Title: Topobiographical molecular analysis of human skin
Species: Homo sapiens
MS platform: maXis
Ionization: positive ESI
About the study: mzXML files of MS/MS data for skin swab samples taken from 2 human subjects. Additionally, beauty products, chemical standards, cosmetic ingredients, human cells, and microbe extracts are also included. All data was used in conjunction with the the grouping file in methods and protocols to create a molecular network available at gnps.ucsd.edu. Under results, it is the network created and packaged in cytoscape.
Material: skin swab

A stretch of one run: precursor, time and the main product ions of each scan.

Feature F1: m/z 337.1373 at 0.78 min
<peaks>
249.160 / 1.00
272.173 / 0.52
175.118 / 0.39
226.152 / 0.39
282.159 / 0.34
155.085 / 0.31
200.058 / 0.31
263.088 / 0.31
163.989 / 0.30
183.120 / 0.30
246.020 / 0.29
204.975 / 0.28
107.047 / 0.26
206.047 / 0.26
219.026 / 0.26
276.130 / 0.26
137.065 / 0.25
240.130 / 0.25
126.947 / 0.24
170.072 / 0.24
205.009 / 0.24
208.084 / 0.24
</peaks>

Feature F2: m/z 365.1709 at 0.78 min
<peaks>
356.716 / 1.00
137.068 / 0.54
152.059 / 0.47
343.004 / 0.44
347.171 / 0.44
351.120 / 0.44
129.104 / 0.42
233.078 / 0.42
195.083 / 0.40
257.041 / 0.40
283.989 / 0.40
329.177 / 0.40
139.077 / 0.39
171.009 / 0.39
208.104 / 0.37
263.759 / 0.37
306.207 / 0.37
362.962 / 0.35
132.067 / 0.33
203.098 / 0.33
205.092 / 0.33
219.061 / 0.33
</peaks>

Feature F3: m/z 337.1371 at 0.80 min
<peaks>
249.162 / 1.00
335.178 / 0.60
226.151 / 0.50
286.094 / 0.46
136.073 / 0.41
160.051 / 0.41
209.095 / 0.39
259.069 / 0.37
289.680 / 0.37
93.047 / 0.36
183.120 / 0.36
173.091 / 0.33
175.117 / 0.33
188.150 / 0.33
166.928 / 0.31
207.061 / 0.31
138.059 / 0.30
257.251 / 0.30
261.124 / 0.30
193.808 / 0.29
204.935 / 0.29
233.068 / 0.29
</peaks>

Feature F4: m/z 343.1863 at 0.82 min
<peaks>
163.075 / 1.00
105.034 / 0.59
164.081 / 0.12
311.203 / 0.09
153.091 / 0.09
167.110 / 0.09
328.191 / 0.09
273.177 / 0.08
314.200 / 0.08
184.003 / 0.07
222.159 / 0.07
249.186 / 0.07
150.999 / 0.06
165.081 / 0.06
225.219 / 0.06
265.111 / 0.06
277.069 / 0.06
287.083 / 0.06
137.021 / 0.06
183.098 / 0.06
241.921 / 0.06
279.015 / 0.06
</peaks>

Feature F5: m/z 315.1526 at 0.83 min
<peaks>
149.060 / 1.00
150.062 / 0.16
105.035 / 0.15
203.104 / 0.04
151.068 / 0.04
183.110 / 0.04
139.053 / 0.03
106.036 / 0.03
186.977 / 0.03
205.089 / 0.03
112.080 / 0.03
130.087 / 0.03
182.064 / 0.03
170.983 / 0.03
244.983 / 0.03
302.074 / 0.03
182.082 / 0.03
203.053 / 0.03
253.948 / 0.03
138.056 / 0.02
195.178 / 0.02
205.035 / 0.02
</peaks>

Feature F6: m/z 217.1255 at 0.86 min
<peaks>
116.068 / 1.00
197.012 / 0.67
154.088 / 0.64
179.106 / 0.62
198.094 / 0.60
208.096 / 0.60
169.015 / 0.57
183.100 / 0.55
112.002 / 0.52
117.072 / 0.52
129.098 / 0.52
163.079 / 0.52
174.976 / 0.52
182.123 / 0.50
195.044 / 0.50
199.125 / 0.50
105.029 / 0.48
155.075 / 0.48
189.032 / 0.48
197.116 / 0.48
165.101 / 0.45
181.106 / 0.38
</peaks>

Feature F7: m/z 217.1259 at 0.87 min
<peaks>
105.031 / 1.00
204.057 / 0.57
185.040 / 0.50
120.080 / 0.44
150.067 / 0.39
215.083 / 0.39
176.114 / 0.37
187.129 / 0.37
199.125 / 0.37
154.086 / 0.35
195.069 / 0.35
215.123 / 0.35
</peaks>

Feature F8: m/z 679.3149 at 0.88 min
<peaks>
365.135 / 1.00
337.103 / 0.81
338.106 / 0.20
366.135 / 0.16
489.059 / 0.08
667.279 / 0.07
368.117 / 0.07
626.578 / 0.07
515.084 / 0.06
517.135 / 0.06
135.045 / 0.06
201.122 / 0.06
336.142 / 0.06
367.141 / 0.06
274.131 / 0.06
368.147 / 0.06
105.031 / 0.06
110.074 / 0.06
150.948 / 0.06
261.108 / 0.06
503.927 / 0.06
192.989 / 0.05
</peaks>

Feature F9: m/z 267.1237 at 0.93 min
<peaks>
249.090 / 1.00
139.046 / 0.41
265.143 / 0.27
121.041 / 0.26
183.101 / 0.26
151.146 / 0.24
121.062 / 0.23
141.129 / 0.23
206.107 / 0.23
246.082 / 0.23
211.112 / 0.22
133.074 / 0.20
140.047 / 0.20
249.042 / 0.20
251.098 / 0.20
124.994 / 0.19
196.920 / 0.19
231.134 / 0.17
</peaks>

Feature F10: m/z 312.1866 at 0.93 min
<peaks>
149.058 / 1.00
105.033 / 0.34
266.148 / 0.19
310.174 / 0.12
231.060 / 0.09
133.100 / 0.08
139.050 / 0.08
202.999 / 0.08
242.072 / 0.08
159.092 / 0.07
187.036 / 0.07
211.040 / 0.07
238.000 / 0.07
142.944 / 0.06
184.992 / 0.06
204.145 / 0.06
229.980 / 0.06
239.133 / 0.06
251.136 / 0.06
268.166 / 0.06
293.217 / 0.06
310.214 / 0.06
</peaks>

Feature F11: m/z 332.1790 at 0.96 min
<peaks>
149.060 / 1.00
105.034 / 0.24
150.065 / 0.12
200.001 / 0.03
202.116 / 0.03
171.108 / 0.03
129.037 / 0.03
219.091 / 0.03
253.062 / 0.03
273.158 / 0.03
299.085 / 0.03
303.194 / 0.03
107.043 / 0.03
259.094 / 0.03
314.170 / 0.03
112.970 / 0.03
155.033 / 0.03
169.047 / 0.03
116.070 / 0.03
122.088 / 0.03
150.977 / 0.03
151.038 / 0.03
</peaks>

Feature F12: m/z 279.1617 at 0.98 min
<peaks>
136.075 / 1.00
116.070 / 0.65
262.108 / 0.17
91.052 / 0.14
137.080 / 0.12
147.045 / 0.11
117.071 / 0.11
114.051 / 0.10
92.060 / 0.08
254.941 / 0.08
260.983 / 0.07
241.015 / 0.07
245.092 / 0.07
142.047 / 0.07
160.071 / 0.07
266.161 / 0.07
109.065 / 0.07
116.999 / 0.07
118.045 / 0.07
214.999 / 0.07
219.056 / 0.07
251.032 / 0.07
</peaks>

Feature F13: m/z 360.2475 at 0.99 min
<peaks>
163.075 / 1.00
105.033 / 0.25
213.158 / 0.19
164.077 / 0.19
104.996 / 0.06
358.192 / 0.06
219.005 / 0.06
200.055 / 0.05
123.050 / 0.05
257.133 / 0.05
145.051 / 0.05
104.057 / 0.05
106.036 / 0.04
137.059 / 0.04
209.153 / 0.04
296.098 / 0.04
203.075 / 0.04
265.082 / 0.04
286.010 / 0.04
115.054 / 0.04
185.163 / 0.04
257.248 / 0.04
</peaks>

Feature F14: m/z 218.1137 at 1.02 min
<peaks>
145.076 / 1.00
174.102 / 0.94
146.080 / 0.37
172.085 / 0.37
158.065 / 0.22
131.059 / 0.21
147.088 / 0.21
109.100 / 0.17
175.087 / 0.17
106.038 / 0.16
155.105 / 0.16
200.080 / 0.16
173.132 / 0.15
93.044 / 0.14
105.032 / 0.14
106.063 / 0.14
171.147 / 0.14
191.059 / 0.14
120.080 / 0.14
188.112 / 0.14
96.046 / 0.13
121.895 / 0.13
</peaks>

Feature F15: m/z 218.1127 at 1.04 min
<peaks>
145.074 / 1.00
105.032 / 0.56
197.008 / 0.39
174.103 / 0.35
132.066 / 0.32
165.091 / 0.25
167.063 / 0.25
174.154 / 0.25
198.052 / 0.25
104.972 / 0.24
93.045 / 0.23
140.082 / 0.23
153.088 / 0.23
173.108 / 0.23
181.086 / 0.23
181.124 / 0.23
203.019 / 0.22
113.058 / 0.21
130.064 / 0.21
171.038 / 0.21
183.096 / 0.21
216.122 / 0.21
</peaks>

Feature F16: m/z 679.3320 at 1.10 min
<peaks>
365.136 / 1.00
337.105 / 0.73
366.141 / 0.28
338.104 / 0.15
434.097 / 0.08
490.080 / 0.08
339.113 / 0.07
197.018 / 0.07
326.066 / 0.07
555.078 / 0.07
239.001 / 0.07
112.987 / 0.07
516.086 / 0.07
98.095 / 0.06
293.745 / 0.06
582.748 / 0.06
588.301 / 0.06
635.274 / 0.06
240.029 / 0.05
508.086 / 0.05
</peaks>

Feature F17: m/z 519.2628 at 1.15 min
<peaks>
205.096 / 1.00
188.070 / 0.84
146.059 / 0.36
206.100 / 0.19
144.082 / 0.12
159.090 / 0.10
189.072 / 0.10
132.083 / 0.05
118.066 / 0.05
147.063 / 0.04
142.065 / 0.04
170.061 / 0.04
190.072 / 0.04
513.758 / 0.03
160.074 / 0.03
143.070 / 0.02
120.086 / 0.02
197.035 / 0.02
110.074 / 0.02
188.032 / 0.02
507.499 / 0.02
167.085 / 0.02
</peaks>

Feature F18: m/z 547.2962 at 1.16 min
<peaks>
205.097 / 1.00
188.070 / 0.93
146.060 / 0.53
206.098 / 0.26
144.079 / 0.18
189.072 / 0.16
118.065 / 0.13
132.082 / 0.10
338.105 / 0.10
337.099 / 0.09
170.062 / 0.09
159.093 / 0.07
365.134 / 0.07
147.064 / 0.06
143.075 / 0.06
261.131 / 0.05
115.056 / 0.04
508.983 / 0.04
74.894 / 0.04
153.093 / 0.04
91.054 / 0.04
145.083 / 0.04
</peaks>

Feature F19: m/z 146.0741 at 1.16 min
<peaks>
118.065 / 1.00
144.079 / 0.70
117.059 / 0.19
115.056 / 0.17
119.067 / 0.12
143.072 / 0.10
129.069 / 0.08
102.055 / 0.07
143.880 / 0.07
110.977 / 0.06
130.044 / 0.06
138.040 / 0.06
91.052 / 0.06
</peaks>

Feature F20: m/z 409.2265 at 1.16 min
<peaks>
205.096 / 1.00
188.071 / 0.76
146.061 / 0.38
118.065 / 0.22
206.099 / 0.16
159.091 / 0.10
142.065 / 0.10
144.082 / 0.07
147.065 / 0.07
132.082 / 0.07
160.078 / 0.07
189.072 / 0.06
369.296 / 0.06
184.092 / 0.05
143.073 / 0.05
168.192 / 0.05
127.054 / 0.05
148.067 / 0.05
175.121 / 0.05
120.075 / 0.04
170.057 / 0.04
214.020 / 0.04
</peaks>

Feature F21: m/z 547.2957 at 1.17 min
<peaks>
205.097 / 1.00
188.070 / 0.56
146.060 / 0.25
337.103 / 0.23
206.097 / 0.16
189.075 / 0.12
118.062 / 0.10
144.082 / 0.08
147.071 / 0.07
159.088 / 0.06
207.102 / 0.06
338.107 / 0.05
237.116 / 0.05
498.478 / 0.05
196.120 / 0.04
164.071 / 0.04
235.110 / 0.04
190.078 / 0.04
205.041 / 0.04
543.813 / 0.04
110.070 / 0.03
117.062 / 0.03
</peaks>

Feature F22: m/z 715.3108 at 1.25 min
<peaks>
369.113 / 1.00
370.116 / 0.24
365.133 / 0.14
371.117 / 0.10
559.085 / 0.10
511.619 / 0.10
419.905 / 0.09
214.069 / 0.08
398.113 / 0.08
580.073 / 0.08
366.131 / 0.08
207.065 / 0.08
369.178 / 0.08
240.087 / 0.07
353.938 / 0.07
413.076 / 0.07
332.125 / 0.07
337.105 / 0.07
423.904 / 0.07
501.065 / 0.07
353.087 / 0.05
</peaks>

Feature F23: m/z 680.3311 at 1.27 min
<peaks>
365.133 / 1.00
337.103 / 0.45
369.116 / 0.23
366.139 / 0.17
441.247 / 0.06
678.295 / 0.06
365.063 / 0.06
367.205 / 0.06
460.165 / 0.06
608.592 / 0.06
660.547 / 0.06
300.979 / 0.06
339.118 / 0.06
441.155 / 0.06
514.078 / 0.06
565.077 / 0.06
188.060 / 0.05
319.088 / 0.05
348.164 / 0.05
350.040 / 0.05
205.097 / 0.05
337.159 / 0.05
</peaks>

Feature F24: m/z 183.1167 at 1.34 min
<peaks>
97.968 / 1.00
155.070 / 0.85
141.957 / 0.73
165.087 / 0.55
123.039 / 0.42
159.969 / 0.40
181.080 / 0.40
118.042 / 0.35
141.096 / 0.32
153.053 / 0.32
129.064 / 0.31
173.090 / 0.31
137.095 / 0.30
167.064 / 0.30
113.061 / 0.27
114.952 / 0.27
127.054 / 0.27
167.013 / 0.27
179.047 / 0.27
96.092 / 0.26
137.033 / 0.26
155.107 / 0.26
</peaks>

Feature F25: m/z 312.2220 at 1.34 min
<peaks>
149.059 / 1.00
105.034 / 0.31
266.184 / 0.26
156.083 / 0.20
155.102 / 0.13
252.102 / 0.12
263.045 / 0.11
129.100 / 0.11
157.079 / 0.11
183.098 / 0.11
118.943 / 0.10
148.006 / 0.10
234.014 / 0.10
261.967 / 0.10
289.260 / 0.10
110.089 / 0.10
197.010 / 0.10
93.043 / 0.09
106.142 / 0.09
110.069 / 0.09
120.082 / 0.09
167.110 / 0.09
</peaks>

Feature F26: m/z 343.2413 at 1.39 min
<peaks>
183.099 / 1.00
163.076 / 0.47
105.032 / 0.24
184.102 / 0.09
164.078 / 0.06
106.036 / 0.03
185.106 / 0.02
293.128 / 0.02
180.086 / 0.02
183.025 / 0.02
171.084 / 0.02
183.130 / 0.02
265.104 / 0.02
323.236 / 0.02
</peaks>

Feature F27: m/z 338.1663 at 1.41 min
<peaks>
206.091 / 1.00
279.136 / 0.24
95.062 / 0.18
189.046 / 0.18
238.015 / 0.18
256.152 / 0.18
294.226 / 0.18
304.907 / 0.18
180.089 / 0.18
209.055 / 0.18
242.017 / 0.18
262.147 / 0.18
154.857 / 0.17
193.196 / 0.17
200.024 / 0.16
220.019 / 0.16
311.066 / 0.16
123.070 / 0.15
132.976 / 0.15
143.994 / 0.15
160.996 / 0.15
199.976 / 0.15
</peaks>

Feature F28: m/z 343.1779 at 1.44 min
<peaks>
163.076 / 1.00
105.034 / 0.68
183.097 / 0.29
164.076 / 0.14
200.100 / 0.08
106.036 / 0.06
261.115 / 0.06
300.069 / 0.06
130.080 / 0.06
257.085 / 0.05
269.160 / 0.05
123.041 / 0.05
182.088 / 0.05
297.005 / 0.05
167.064 / 0.05
257.063 / 0.05
147.053 / 0.05
211.072 / 0.05
297.094 / 0.05
299.085 / 0.05
158.065 / 0.05
165.081 / 0.05
</peaks>

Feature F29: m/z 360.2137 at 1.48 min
<peaks>
163.076 / 1.00
105.033 / 0.32
147.079 / 0.13
164.079 / 0.11
358.206 / 0.06
91.057 / 0.06
313.086 / 0.06
106.036 / 0.05
143.108 / 0.05
165.089 / 0.05
239.050 / 0.05
322.178 / 0.05
249.180 / 0.05
96.079 / 0.05
203.067 / 0.05
213.084 / 0.05
250.044 / 0.04
271.022 / 0.04
250.090 / 0.04
</peaks>

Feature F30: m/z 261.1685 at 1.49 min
<peaks>
132.101 / 1.00
198.110 / 0.60
130.049 / 0.36
244.116 / 0.27
245.088 / 0.22
133.103 / 0.19
205.081 / 0.12
242.089 / 0.11
180.076 / 0.10
243.132 / 0.10
246.099 / 0.08
208.104 / 0.08
111.078 / 0.08
144.075 / 0.08
191.077 / 0.08
233.075 / 0.08
93.062 / 0.07
131.051 / 0.07
217.079 / 0.07
155.985 / 0.07
187.025 / 0.07
203.075 / 0.07
</peaks>

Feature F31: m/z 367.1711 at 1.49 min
<peaks>
365.136 / 1.00
183.091 / 0.05
324.083 / 0.04
103.053 / 0.04
355.234 / 0.04
241.095 / 0.04
234.035 / 0.04
122.073 / 0.04
195.177 / 0.04
197.009 / 0.04
212.058 / 0.04
225.112 / 0.03
347.085 / 0.03
110.952 / 0.03
181.085 / 0.03
286.134 / 0.03
309.144 / 0.03
364.786 / 0.03
238.138 / 0.03
317.007 / 0.03
326.177 / 0.03
307.144 / 0.03
</peaks>

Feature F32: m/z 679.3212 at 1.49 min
<peaks>
365.136 / 1.00
337.104 / 0.73
366.139 / 0.32
338.106 / 0.13
367.137 / 0.09
244.101 / 0.06
336.025 / 0.05
262.031 / 0.05
371.255 / 0.05
676.624 / 0.05
264.143 / 0.05
339.117 / 0.05
365.307 / 0.04
441.021 / 0.04
313.107 / 0.04
354.919 / 0.04
423.180 / 0.04
334.092 / 0.04
518.687 / 0.04
592.775 / 0.04
606.549 / 0.04
365.085 / 0.04
</peaks>

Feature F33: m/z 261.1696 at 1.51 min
<peaks>
132.102 / 1.00
244.118 / 0.56
198.112 / 0.41
130.048 / 0.26
152.108 / 0.15
133.106 / 0.13
199.113 / 0.13
243.130 / 0.11
245.118 / 0.10
252.167 / 0.10
215.135 / 0.09
143.995 / 0.09
143.106 / 0.08
120.082 / 0.08
195.953 / 0.08
259.106 / 0.08
131.068 / 0.08
233.065 / 0.08
142.044 / 0.07
169.082 / 0.07
205.083 / 0.07
243.235 / 0.07
</peaks>

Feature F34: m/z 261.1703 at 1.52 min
<peaks>
132.101 / 1.00
198.111 / 0.65
244.119 / 0.55
130.048 / 0.24
133.106 / 0.12
142.049 / 0.12
221.076 / 0.10
159.037 / 0.09
138.070 / 0.08
243.131 / 0.08
133.065 / 0.08
170.157 / 0.08
102.056 / 0.07
107.080 / 0.07
123.079 / 0.07
199.120 / 0.07
246.123 / 0.07
115.980 / 0.07
131.048 / 0.07
173.048 / 0.07
187.148 / 0.07
143.899 / 0.06
</peaks>

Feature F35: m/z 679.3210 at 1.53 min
<peaks>
365.134 / 1.00
337.105 / 0.46
366.141 / 0.23
338.107 / 0.16
367.150 / 0.10
507.513 / 0.06
253.049 / 0.06
337.160 / 0.06
364.809 / 0.06
520.096 / 0.06
183.087 / 0.06
344.121 / 0.06
672.296 / 0.06
162.075 / 0.05
207.024 / 0.05
361.089 / 0.05
335.140 / 0.05
390.045 / 0.05
440.955 / 0.05
448.675 / 0.05
436.100 / 0.05
483.241 / 0.05
</peaks>

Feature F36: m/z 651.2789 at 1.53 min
<peaks>
337.105 / 1.00
338.107 / 0.20
339.111 / 0.14
534.763 / 0.05
415.266 / 0.05
464.085 / 0.04
380.088 / 0.04
496.974 / 0.04
411.264 / 0.04
557.061 / 0.04
291.100 / 0.04
234.068 / 0.03
241.006 / 0.03
249.076 / 0.03
444.100 / 0.03
150.065 / 0.03
205.092 / 0.03
235.085 / 0.03
375.131 / 0.03
382.184 / 0.03
544.991 / 0.03
648.927 / 0.03
</peaks>

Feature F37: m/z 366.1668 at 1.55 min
<peaks>
305.154 / 1.00
235.000 / 0.96
221.082 / 0.92
277.128 / 0.92
346.179 / 0.92
136.932 / 0.88
364.160 / 0.88
172.100 / 0.84
207.027 / 0.84
347.308 / 0.84
246.123 / 0.80
267.060 / 0.80
335.176 / 0.80
105.000 / 0.76
165.004 / 0.76
203.044 / 0.76
212.110 / 0.76
347.145 / 0.76
243.101 / 0.68
</peaks>

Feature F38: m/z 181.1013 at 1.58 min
<peaks>
97.967 / 1.00
159.972 / 0.56
141.959 / 0.51
139.079 / 0.41
150.079 / 0.38
95.052 / 0.37
131.048 / 0.34
113.961 / 0.33
140.905 / 0.33
135.080 / 0.32
166.982 / 0.32
155.065 / 0.30
169.049 / 0.30
129.059 / 0.29
139.962 / 0.29
139.983 / 0.29
164.058 / 0.29
173.046 / 0.29
133.063 / 0.27
150.045 / 0.27
118.941 / 0.26
140.094 / 0.26
</peaks>

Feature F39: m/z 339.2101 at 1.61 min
<peaks>
337.106 / 1.00
181.083 / 0.37
218.047 / 0.07
305.112 / 0.06
321.106 / 0.06
122.973 / 0.05
153.090 / 0.05
182.085 / 0.05
225.739 / 0.05
297.163 / 0.05
301.017 / 0.05
139.056 / 0.05
203.055 / 0.05
180.073 / 0.04
253.033 / 0.04
141.084 / 0.04
291.069 / 0.04
</peaks>

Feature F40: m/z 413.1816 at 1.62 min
<peaks>
251.088 / 1.00
288.091 / 0.67
159.933 / 0.63
177.049 / 0.63
215.033 / 0.60
261.102 / 0.58
297.032 / 0.56
215.063 / 0.53
225.115 / 0.53
167.072 / 0.51
286.158 / 0.51
201.088 / 0.49
226.040 / 0.49
139.042 / 0.47
353.127 / 0.47
200.052 / 0.44
208.035 / 0.44
265.010 / 0.44
306.005 / 0.44
322.021 / 0.44
394.187 / 0.44
256.127 / 0.42
</peaks>

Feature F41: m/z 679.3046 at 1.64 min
<peaks>
337.103 / 1.00
365.135 / 0.96
366.140 / 0.39
338.111 / 0.15
105.039 / 0.10
677.643 / 0.10
324.116 / 0.09
325.111 / 0.08
453.044 / 0.08
175.123 / 0.08
197.060 / 0.08
507.571 / 0.08
506.067 / 0.07
179.021 / 0.07
321.098 / 0.07
364.987 / 0.07
551.528 / 0.07
613.128 / 0.07
339.119 / 0.06
372.939 / 0.06
607.774 / 0.06
665.524 / 0.06
</peaks>

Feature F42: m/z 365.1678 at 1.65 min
<peaks>
243.104 / 1.00
135.087 / 0.97
261.102 / 0.90
203.075 / 0.87
285.086 / 0.87
281.138 / 0.81
191.066 / 0.77
246.110 / 0.77
307.053 / 0.77
214.946 / 0.74
287.071 / 0.74
304.237 / 0.74
121.101 / 0.71
280.898 / 0.71
358.084 / 0.71
157.069 / 0.68
163.074 / 0.68
183.060 / 0.68
341.169 / 0.68
342.182 / 0.65
194.096 / 0.61
271.088 / 0.61
</peaks>

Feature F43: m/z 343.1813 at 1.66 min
<peaks>
163.075 / 1.00
105.034 / 0.77
164.078 / 0.24
106.038 / 0.17
149.061 / 0.13
252.095 / 0.11
117.003 / 0.11
211.089 / 0.10
141.947 / 0.09
255.065 / 0.09
181.005 / 0.09
143.115 / 0.08
183.101 / 0.08
240.173 / 0.08
285.042 / 0.08
286.121 / 0.08
326.986 / 0.08
331.213 / 0.08
105.065 / 0.08
133.035 / 0.08
150.096 / 0.08
165.078 / 0.08
</peaks>

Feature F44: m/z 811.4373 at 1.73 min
<peaks>
93.045 / 1.00
241.083 / 0.97
536.246 / 0.89
110.071 / 0.87
508.258 / 0.84
469.161 / 0.81
369.178 / 0.78
221.103 / 0.76
574.574 / 0.76
150.067 / 0.73
243.035 / 0.70
395.147 / 0.68
405.182 / 0.68
413.176 / 0.68
217.038 / 0.65
230.106 / 0.65
249.106 / 0.65
258.113 / 0.65
374.099 / 0.65
649.114 / 0.65
193.108 / 0.62
303.080 / 0.62
</peaks>

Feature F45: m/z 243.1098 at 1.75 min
<peaks>
155.070 / 1.00
181.050 / 0.55
193.049 / 0.47
225.075 / 0.31
197.080 / 0.27
140.047 / 0.25
207.064 / 0.23
179.067 / 0.23
125.019 / 0.23
165.053 / 0.20
195.062 / 0.20
163.038 / 0.17
123.044 / 0.15
226.073 / 0.15
181.086 / 0.14
175.117 / 0.12
223.064 / 0.11
198.057 / 0.11
146.034 / 0.11
104.047 / 0.10
133.034 / 0.09
165.094 / 0.09
</peaks>

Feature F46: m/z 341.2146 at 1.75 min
<peaks>
163.074 / 1.00
105.031 / 0.30
156.078 / 0.23
110.070 / 0.17
339.111 / 0.13
312.992 / 0.11
262.054 / 0.08
324.044 / 0.07
206.076 / 0.07
283.031 / 0.07
141.011 / 0.06
188.076 / 0.06
110.973 / 0.06
149.056 / 0.06
285.025 / 0.06
323.175 / 0.06
338.095 / 0.06
339.181 / 0.06
127.003 / 0.05
158.123 / 0.05
182.977 / 0.05
300.279 / 0.05
</peaks>

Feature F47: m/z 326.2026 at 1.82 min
<peaks>
110.072 / 1.00
267.271 / 0.91
286.285 / 0.89
285.282 / 0.80
133.024 / 0.61
263.759 / 0.59
105.032 / 0.57
95.062 / 0.54
111.074 / 0.54
179.058 / 0.52
212.102 / 0.52
265.250 / 0.52
156.077 / 0.50
283.017 / 0.50
107.062 / 0.48
124.091 / 0.48
133.081 / 0.48
195.075 / 0.48
249.152 / 0.48
293.179 / 0.48
148.973 / 0.46
153.067 / 0.46
</peaks>

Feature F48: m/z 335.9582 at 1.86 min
<peaks>
150.060 / 1.00
186.129 / 0.89
331.676 / 0.87
270.145 / 0.85
110.070 / 0.83
149.057 / 0.70
331.930 / 0.70
331.173 / 0.66
261.806 / 0.64
334.096 / 0.64
102.057 / 0.57
262.166 / 0.57
265.013 / 0.57
214.116 / 0.55
247.144 / 0.55
317.166 / 0.55
332.122 / 0.55
333.163 / 0.55
141.023 / 0.53
205.103 / 0.53
228.165 / 0.53
181.081 / 0.51
</peaks>

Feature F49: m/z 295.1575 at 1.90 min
<peaks>
166.087 / 1.00
120.080 / 0.67
186.091 / 0.22
278.102 / 0.21
232.096 / 0.16
167.089 / 0.15
121.083 / 0.10
130.049 / 0.08
149.060 / 0.07
136.077 / 0.05
131.054 / 0.05
103.054 / 0.05
233.100 / 0.04
279.104 / 0.03
249.134 / 0.03
191.058 / 0.03
287.174 / 0.03
139.077 / 0.03
163.038 / 0.03
98.061 / 0.03
217.103 / 0.03
123.041 / 0.02
</peaks>

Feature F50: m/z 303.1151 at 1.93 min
<peaks>
151.039 / 1.00
139.039 / 0.42
181.049 / 0.38
285.075 / 0.37
193.054 / 0.36
152.040 / 0.31
179.037 / 0.30
123.043 / 0.28
227.173 / 0.27
264.822 / 0.24
243.066 / 0.22
115.054 / 0.21
197.057 / 0.21
93.045 / 0.20
142.084 / 0.20
258.033 / 0.20
116.027 / 0.19
147.040 / 0.19
175.034 / 0.19
200.195 / 0.19
245.096 / 0.19
143.108 / 0.18
</peaks>

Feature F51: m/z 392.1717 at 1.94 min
<peaks>
303.087 / 1.00
151.038 / 0.20
123.044 / 0.18
304.091 / 0.18
147.044 / 0.18
305.089 / 0.06
390.163 / 0.06
349.654 / 0.05
373.150 / 0.05
129.107 / 0.04
284.120 / 0.04
372.179 / 0.04
267.050 / 0.04
291.086 / 0.04
297.372 / 0.04
363.113 / 0.04
135.047 / 0.04
357.114 / 0.04
109.023 / 0.04
167.067 / 0.04
111.044 / 0.04
119.047 / 0.04
</peaks>

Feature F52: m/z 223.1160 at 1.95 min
<peaks>
141.957 / 1.00
197.133 / 0.78
207.061 / 0.75
105.031 / 0.61
205.085 / 0.58
141.091 / 0.53
165.127 / 0.51
135.938 / 0.49
175.023 / 0.47
121.066 / 0.44
123.123 / 0.42
212.093 / 0.42
184.106 / 0.41
192.092 / 0.41
96.065 / 0.37
147.113 / 0.37
173.088 / 0.37
208.110 / 0.37
107.089 / 0.36
116.072 / 0.36
130.080 / 0.36
147.045 / 0.36
</peaks>

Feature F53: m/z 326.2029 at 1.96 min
<peaks>
156.078 / 1.00
208.156 / 0.71
93.041 / 0.62
110.069 / 0.54
236.169 / 0.48
207.147 / 0.38
263.049 / 0.38
153.067 / 0.36
280.160 / 0.36
157.042 / 0.35
226.163 / 0.35
230.083 / 0.35
239.060 / 0.35
271.081 / 0.35
124.084 / 0.33
167.110 / 0.33
219.141 / 0.33
227.199 / 0.33
253.090 / 0.33
111.118 / 0.32
175.029 / 0.32
212.061 / 0.32
</peaks>

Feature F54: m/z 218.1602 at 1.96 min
<peaks>
183.100 / 1.00
105.033 / 0.21
165.088 / 0.15
167.107 / 0.11
155.108 / 0.10
184.104 / 0.10
206.081 / 0.10
201.112 / 0.09
176.093 / 0.08
133.973 / 0.07
92.980 / 0.07
117.003 / 0.06
137.112 / 0.06
141.089 / 0.06
98.979 / 0.06
115.008 / 0.06
174.107 / 0.06
99.044 / 0.06
129.064 / 0.06
156.107 / 0.06
178.999 / 0.06
123.082 / 0.04
</peaks>

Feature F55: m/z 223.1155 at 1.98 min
<peaks>
205.082 / 1.00
131.052 / 0.98
177.093 / 0.79
144.055 / 0.75
221.076 / 0.72
201.097 / 0.58
160.019 / 0.56
97.970 / 0.49
115.057 / 0.44
132.079 / 0.44
105.065 / 0.42
125.101 / 0.40
148.081 / 0.40
177.057 / 0.40
178.133 / 0.40
192.073 / 0.40
133.063 / 0.39
141.940 / 0.39
145.108 / 0.39
149.070 / 0.39
117.068 / 0.37
128.953 / 0.37
</peaks>

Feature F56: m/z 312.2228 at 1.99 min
<peaks>
149.060 / 1.00
221.165 / 0.42
266.185 / 0.34
294.176 / 0.27
110.072 / 0.21
105.031 / 0.18
267.181 / 0.18
151.041 / 0.16
147.043 / 0.14
222.171 / 0.12
139.034 / 0.11
156.077 / 0.11
296.084 / 0.10
111.057 / 0.09
295.072 / 0.09
109.063 / 0.09
107.061 / 0.08
155.065 / 0.08
187.112 / 0.08
148.084 / 0.08
191.003 / 0.08
97.038 / 0.07
</peaks>

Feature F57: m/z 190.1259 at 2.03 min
<peaks>
144.102 / 1.00
145.103 / 0.13
118.086 / 0.11
155.105 / 0.03
129.079 / 0.03
149.968 / 0.03
150.096 / 0.02
174.044 / 0.02
187.074 / 0.02
180.070 / 0.02
127.039 / 0.02
152.081 / 0.02
172.101 / 0.02
</peaks>

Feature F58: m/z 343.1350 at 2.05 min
<peaks>
163.075 / 1.00
105.034 / 0.74
181.050 / 0.47
182.055 / 0.23
193.046 / 0.18
140.048 / 0.17
325.090 / 0.15
326.090 / 0.15
164.081 / 0.11
125.096 / 0.11
265.127 / 0.11
104.083 / 0.11
108.027 / 0.11
128.078 / 0.10
225.116 / 0.10
163.041 / 0.10
193.086 / 0.10
133.056 / 0.09
250.059 / 0.09
259.081 / 0.09
309.073 / 0.09
148.988 / 0.09
</peaks>

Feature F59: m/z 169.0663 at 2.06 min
<peaks>
141.055 / 1.00
125.059 / 0.19
142.058 / 0.17
109.029 / 0.16
151.039 / 0.12
111.008 / 0.12
126.031 / 0.11
125.098 / 0.05
93.032 / 0.04
124.016 / 0.04
109.066 / 0.03
152.047 / 0.03
95.048 / 0.03
111.044 / 0.03
110.034 / 0.03
139.038 / 0.02
116.061 / 0.02
125.025 / 0.02
127.072 / 0.02
124.045 / 0.02
154.023 / 0.02
127.037 / 0.02
</peaks>

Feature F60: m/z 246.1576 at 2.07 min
<peaks>
132.028 / 1.00
200.127 / 0.19
133.034 / 0.08
102.055 / 0.07
115.039 / 0.05
156.135 / 0.05
201.126 / 0.04
169.051 / 0.04
197.110 / 0.03
145.051 / 0.03
186.121 / 0.03
110.074 / 0.03
116.115 / 0.03
145.106 / 0.03
172.131 / 0.03
193.088 / 0.03
111.042 / 0.03
130.053 / 0.03
211.104 / 0.03
244.189 / 0.03
120.077 / 0.02
206.993 / 0.02
</peaks>

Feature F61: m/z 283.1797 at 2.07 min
<peaks>
281.145 / 1.00
265.143 / 0.93
241.114 / 0.69
235.046 / 0.62
242.078 / 0.56
242.118 / 0.56
170.087 / 0.53
207.139 / 0.53
212.070 / 0.53
202.000 / 0.51
244.970 / 0.51
249.076 / 0.51
121.077 / 0.49
153.051 / 0.49
156.073 / 0.49
195.038 / 0.49
236.156 / 0.49
266.108 / 0.49
106.029 / 0.47
251.135 / 0.47
95.085 / 0.44
116.108 / 0.44
</peaks>

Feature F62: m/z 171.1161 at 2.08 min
<peaks>
141.053 / 1.00
111.008 / 0.44
169.047 / 0.44
109.028 / 0.24
126.031 / 0.24
123.079 / 0.16
131.089 / 0.13
125.062 / 0.11
125.967 / 0.11
151.074 / 0.11
112.044 / 0.10
134.039 / 0.10
155.030 / 0.10
142.051 / 0.09
95.048 / 0.09
127.069 / 0.09
88.954 / 0.08
108.019 / 0.08
110.030 / 0.08
119.086 / 0.08
123.046 / 0.08
152.078 / 0.08
</peaks>

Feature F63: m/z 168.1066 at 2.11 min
<peaks>
149.117 / 1.00
131.107 / 0.33
117.090 / 0.24
150.121 / 0.22
123.042 / 0.17
151.037 / 0.15
147.032 / 0.11
111.011 / 0.11
132.108 / 0.10
151.122 / 0.10
141.063 / 0.08
112.043 / 0.08
132.063 / 0.08
148.074 / 0.07
151.067 / 0.07
147.062 / 0.07
133.112 / 0.07
166.053 / 0.07
118.092 / 0.06
120.018 / 0.06
126.949 / 0.06
159.089 / 0.06
</peaks>
